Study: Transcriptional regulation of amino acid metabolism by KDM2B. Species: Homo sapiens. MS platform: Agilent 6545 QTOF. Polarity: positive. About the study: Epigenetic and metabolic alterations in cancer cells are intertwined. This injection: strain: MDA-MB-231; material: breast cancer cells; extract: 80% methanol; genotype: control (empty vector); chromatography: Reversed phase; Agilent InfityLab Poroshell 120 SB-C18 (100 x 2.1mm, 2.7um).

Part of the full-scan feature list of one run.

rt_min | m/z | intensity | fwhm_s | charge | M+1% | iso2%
2.11 | 210.0425 | 1.6e6 | 5 | 1 | 6 | -
2.11 | 429.1177 | 3.5e5 | 3 | - | - | -
2.11 | 290.1336 | 3.0e5 | 5 | - | - | -
2.11 | 237.0896 | 1.7e5 | 5 | - | - | -
2.12 | 153.0403 | 6.1e5 | 4 | - | - | -
2.12 | 301.0513 | 4.1e5 | 6 | - | - | -
2.12 | 194.1170 | 4.1e5 | 18 | - | - | -
2.12 | 277.0848 | 3.8e5 | 4 | - | - | -
2.12 | 386.0984 | 3.2e5 | 5 | - | - | -
2.12 | 342.0729 | 2.4e5 | 3 | - | - | -
2.12 | 264.0706 | 2.0e5 | 5 | - | - | -
2.12 | 232.0243 | 1.6e5 | 6 | - | - | -
2.13 | 118.0862 | 1.1e6 | 104 | - | - | -
2.13 | 533.1215 | 5.1e5 | 3 | - | - | -
2.13 | 295.0945 | 4.5e5 | 7 | 1 | 14 | -
2.13 | 241.1540 | 3.5e5 | 17 | - | - | -
2.13 | 934.2265 | 1.8e5 | 4 | - | - | -
2.14 | 426.1502 | 4.0e5 | 4 | - | - | -
2.14 | 339.1024 | 3.0e5 | 7 | - | - | -
2.14 | 89.0794 | 2.2e5 | 28 | - | - | -
2.14 | 393.1257 | 1.7e5 | 3 | - | - | -
2.14 | 391.1154 | 1.6e5 | 3 | - | - | -
2.15 | 117.1022 | 5.1e5 | 203 | - | - | -
2.15 | 318.1651 | 3.1e5 | 5 | 1 | 21 | -
2.15 | 109.0648 | 3.0e5 | 5 | - | - | -
2.15 | 199.1800 | 3.0e5 | 79 | - | - | -
2.15 | 313.0231 | 2.2e5 | 7 | - | - | -
2.15 | 361.1383 | 2.1e5 | 5 | - | - | -
2.15 | 265.1108 | 1.8e5 | 20 | - | - | -
2.16 | 665.1275 | 1.1e6 | 4 | 1 | 22 | 6
2.16 | 121.0646 | 1.1e6 | 5 | - | - | -
2.16 | 304.0651 | 9.4e5 | 6 | - | - | -
2.16 | 437.1322 | 6.3e5 | 5 | 1 | 15 | -
2.16 | 385.1360 | 5.3e5 | 4 | - | - | -
2.16 | 107.0491 | 4.5e5 | 5 | - | - | -
2.16 | 824.2183 | 4.1e5 | 4 | 1 | 30 | -
2.16 | 282.0052 | 3.6e5 | 6 | - | - | -
2.16 | 360.0322 | 3.6e5 | 6 | - | - | -
2.16 | 220.0360 | 3.6e5 | 3 | - | - | -
2.16 | 689.0754 | 3.2e5 | 5 | 1 | 20 | -
2.16 | 276.0707 | 2.9e5 | 6 | - | - | -
2.16 | 343.1495 | 2.2e5 | 3 | - | - | -
2.16 | 232.1285 | 1.7e5 | 3 | - | - | -
2.17 | 102.1279 | 9.7e5 | 23 | - | - | -
2.17 | 185.1641 | 5.0e5 | 5 | - | - | -
2.17 | 226.0442 | 4.1e5 | 7 | - | - | -
2.17 | 660.1731 | 3.7e5 | 5 | 1 | 28 | -
2.17 | 227.1383 | 3.3e5 | 8 | - | - | -
2.17 | 286.0549 | 1.9e5 | 8 | - | - | -
2.17 | 366.0395 | 1.9e5 | 4 | - | - | -
2.17 | 279.1003 | 1.9e5 | 8 | - | - | -
2.17 | 367.1340 | 1.6e5 | 8 | - | - | -
2.17 | 335.0955 | 1.6e5 | 6 | - | - | -
2.17 | 258.0603 | 1.5e5 | 8 | - | - | -
2.19 | 586.1543 | 2.2e5 | 10 | - | - | -
2.19 | 420.9933 | 1.7e5 | 7 | - | - | -
2.19 | 221.1485 | 1.6e5 | 4 | - | - | -
2.20 | 262.0373 | 4.3e5 | 7 | 1 | 21 | -
2.20 | 401.1543 | 2.3e5 | 4 | 1 | 22 | -
2.20 | 477.1453 | 2.2e5 | 4 | - | - | -
2.21 | 248.0312 | 7.2e5 | 5 | 1 | 8 | -
2.21 | 189.1229 | 2.9e5 | 5 | - | - | -
2.21 | 236.1120 | 1.6e5 | 5 | - | - | -
2.22 | 486.1704 | 8.7e5 | 4 | - | - | -
2.22 | 220.0807 | 6.9e5 | 5 | - | - | -
2.22 | 487.1148 | 3.7e5 | 6 | - | - | -
2.22 | 266.0414 | 3.6e5 | 4 | - | - | -
2.22 | 505.0818 | 2.9e5 | 4 | 1 | 16 | 37
2.22 | 221.0914 | 2.7e5 | 4 | - | - | -
2.22 | 280.0570 | 2.7e5 | 5 | - | - | -
2.22 | 87.0808 | 2.3e5 | 35 | - | - | -
2.22 | 326.1225 | 1.9e5 | 8 | - | - | -
2.22 | 318.0547 | 1.8e5 | 4 | - | - | -
2.22 | 648.1489 | 1.7e5 | 4 | 1 | 20 | -
2.23 | 260.1595 | 4.1e5 | 3 | - | - | -
2.23 | 222.0785 | 2.6e5 | 5 | - | - | -
2.23 | 89.0713 | 2.3e5 | 4 | - | - | -
2.23 | 328.0982 | 1.7e5 | 3 | - | - | -
2.23 | 172.9765 | 1.7e5 | 6 | - | - | -
2.24 | 327.0785 | 1.2e6 | 5 | - | - | -
2.24 | 246.1441 | 2.8e5 | 4 | - | - | -
2.24 | 193.9867 | 1.6e5 | 10 | - | - | -
2.26 | 208.0634 | 7.6e5 | 5 | 1 | 8 | 21
2.26 | 247.1278 | 4.6e5 | 5 | - | - | -
2.26 | 350.1546 | 4.4e5 | 5 | 1 | 14 | -
2.26 | 86.0604 | 4.3e5 | 13 | - | - | -
2.26 | 90.9480 | 1.9e5 | 9 | - | - | -
2.26 | 375.2231 | 1.7e5 | 4 | 1 | 15 | -
2.27 | 405.1435 | 4.2e5 | 5 | 1 | 15 | 8
2.28 | 147.0761 | 2.4e5 | 41 | - | - | -
2.28 | 136.9527 | 2.3e5 | 43 | - | - | -
2.29 | 233.1488 | 2.3e5 | 5 | - | - | -
2.32 | 360.0821 | 7.0e5 | 6 | - | - | -
2.32 | 149.9606 | 4.8e5 | 64 | - | - | -
2.32 | 366.1325 | 4.3e5 | 4 | - | - | -
2.32 | 173.9845 | 1.9e5 | 18 | - | - | -
2.33 | 177.1228 | 8.1e5 | 3 | - | - | -
2.33 | 104.1071 | 4.3e5 | 24 | - | - | -
2.34 | 114.0549 | 6.9e5 | 6 | - | - | -
2.34 | 352.1160 | 5.7e5 | 6 | 1 | 14 | -
2.34 | 775.2092 | 4.4e5 | 6 | 1 | 50 | -
2.34 | 437.1325 | 2.4e5 | 10 | - | - | -
2.34 | 106.0863 | 1.6e5 | 13 | - | - | -
2.35 | 219.1333 | 3.4e5 | 4 | - | - | -
2.36 | 259.0916 | 3.3e5 | 5 | - | - | -
2.36 | 95.0858 | 1.8e5 | 14 | - | - | -
2.37 | 285.1773 | 4.6e5 | 5 | 1 | 31 | -
2.37 | 238.0736 | 3.0e5 | 6 | - | - | -
2.37 | 191.9713 | 1.6e5 | 8 | - | - | -
2.39 | 115.0755 | 7.1e5 | 6 | - | - | -
2.39 | 260.1600 | 5.8e5 | 4 | - | - | -
2.39 | 176.0654 | 5.2e5 | 5 | - | - | -
2.39 | 233.1129 | 4.0e5 | 5 | - | - | -
2.39 | 411.1244 | 2.3e5 | 4 | - | - | -
2.39 | 423.1050 | 1.9e5 | 6 | - | - | -
2.39 | 170.5667 | 1.8e5 | 5 | - | - | -
2.39 | 363.1203 | 1.6e5 | 5 | - | - | -
2.39 | 347.1480 | 1.5e5 | 4 | - | - | -
2.40 | 383.1122 | 1.0e6 | 6 | 1 | 18 | -
2.40 | 247.1282 | 9.3e5 | 5 | 1 | 14 | -
2.40 | 194.0652 | 4.8e5 | 4 | - | - | -
2.40 | 232.0263 | 3.6e5 | 7 | - | - | -
2.40 | 639.0973 | 3.1e5 | 4 | - | - | -
2.40 | 177.1595 | 2.3e5 | 6 | - | - | -
2.40 | 216.0535 | 2.0e5 | 7 | - | - | -
2.40 | 192.0597 | 1.9e5 | 3 | - | - | -
2.40 | 157.1220 | 1.9e5 | 5 | - | - | -
2.40 | 578.4401 | 1.7e5 | 5 | - | - | -
2.40 | 447.2009 | 1.7e5 | 3 | - | - | -
2.40 | 550.4084 | 1.7e5 | 6 | - | - | -
2.40 | 229.1176 | 1.6e5 | 5 | - | - | -
2.40 | 234.0263 | 1.6e5 | 6 | - | - | -
2.41 | 407.1101 | 1.2e6 | 4 | 1 | 17 | -
2.41 | 191.1458 | 2.5e5 | 40 | - | - | -
2.41 | 432.2375 | 1.7e5 | 5 | - | - | -
2.41 | 106.0500 | 1.6e5 | 13 | - | - | -
2.42 | 523.9967 | 3.9e5 | 86 | - | - | -
2.42 | 454.1579 | 3.0e5 | 3 | - | - | -
2.42 | 111.0441 | 1.9e5 | 152 | - | - | -
2.43 | 311.1228 | 8.1e5 | 5 | 1 | 15 | -
2.43 | 237.0859 | 2.3e5 | 3 | - | - | -
2.43 | 304.6291 | 1.7e5 | 3 | - | - | -
2.44 | 323.0902 | 9.2e5 | 6 | - | - | -
2.45 | 394.0910 | 2.5e5 | 6 | 1 | 14 | -
2.49 | 254.1017 | 5.1e5 | 6 | - | - | -
2.50 | 361.1051 | 2.8e5 | 6 | - | - | -
2.51 | 238.1066 | 6.6e5 | 5 | - | - | -
2.51 | 180.1014 | 6.1e5 | 6 | - | - | -
2.51 | 156.0650 | 3.6e5 | 7 | - | - | -
2.51 | 114.0550 | 3.4e5 | 4 | - | - | -
2.51 | 210.1958 | 2.1e5 | 6 | - | - | -
2.51 | 294.0566 | 1.8e5 | 7 | - | - | -
2.52 | 305.1695 | 1.7e5 | 4 | - | - | -
2.54 | 104.1071 | 8.9e5 | 8 | - | - | -
2.54 | 242.0626 | 5.9e5 | 5 | - | - | -
2.54 | 216.0534 | 2.9e5 | 8 | - | - | -
2.54 | 432.2374 | 2.7e5 | 5 | - | - | -
2.54 | 278.1237 | 2.0e5 | 5 | - | - | -
2.55 | 233.1491 | 1.2e6 | 5 | 1 | 12 | -
2.55 | 351.1751 | 9.3e5 | 5 | 1 | 18 | -
2.55 | 285.1772 | 7.3e5 | 5 | 1 | 11 | -
2.55 | 232.0259 | 4.7e5 | 8 | - | - | -
2.55 | 291.1175 | 4.6e5 | 5 | - | - | -
2.55 | 639.0969 | 2.8e5 | 5 | - | - | -
2.55 | 447.2005 | 2.0e5 | 5 | - | - | -
2.55 | 310.0443 | 1.6e5 | 6 | - | - | -
2.56 | 202.0702 | 7.8e5 | 6 | - | - | -
2.56 | 333.1644 | 7.6e5 | 5 | - | - | -
2.56 | 362.1128 | 2.8e5 | 5 | - | - | -
2.56 | 363.1197 | 2.3e5 | 5 | - | - | -
2.56 | 224.0519 | 1.9e5 | 5 | - | - | -
2.56 | 578.4396 | 1.7e5 | 5 | - | - | -
2.57 | 176.0371 | 1.0e6 | 8 | - | - | -
2.57 | 448.2088 | 2.1e5 | 4 | - | - | -
2.57 | 347.1484 | 1.7e5 | 6 | - | - | -
2.58 | 435.2083 | 4.2e5 | 5 | - | - | -
2.58 | 323.1800 | 3.1e5 | 3 | - | - | -
2.58 | 177.0420 | 2.6e5 | 11 | - | - | -
2.58 | 267.1001 | 1.8e5 | 5 | - | - | -
2.58 | 455.0884 | 1.7e5 | 4 | - | - | -
2.58 | 253.1174 | 1.6e5 | 5 | - | - | -
2.59 | 192.0861 | 1.0e6 | 5 | - | - | -
2.59 | 487.1155 | 4.0e5 | 6 | 1 | 27 | -
2.60 | 215.1383 | 2.0e5 | 5 | - | - | -
2.63 | 157.0967 | 9.0e5 | 11 | - | - | -
2.63 | 125.0709 | 6.9e5 | 13 | - | - | -
2.63 | 292.1017 | 4.0e5 | 6 | 1 | 13 | -
2.63 | 167.9711 | 2.4e5 | 72 | - | - | -
2.63 | 180.0861 | 2.3e5 | 9 | - | - | -
2.63 | 177.9554 | 2.1e5 | 82 | - | - | -
2.64 | 508.1700 | 4.9e5 | 5 | 1 | 20 | -
2.65 | 113.0597 | 1.6e5 | 22 | - | - | -
2.66 | 254.1016 | 1.6e6 | 6 | 1 | 12 | 1
2.66 | 289.0480 | 1.9e5 | 9 | 1 | 11 | -
2.68 | 150.9685 | 8.1e5 | 113 | - | - | -
2.68 | 102.9704 | 5.7e5 | 110 | - | - | -
2.68 | 120.9808 | 4.5e5 | 95 | - | - | -
2.68 | 90.0916 | 3.5e5 | 8 | - | - | -
2.68 | 162.9685 | 1.7e5 | 46 | - | - | -
2.68 | 191.9713 | 1.6e5 | 61 | - | - | -
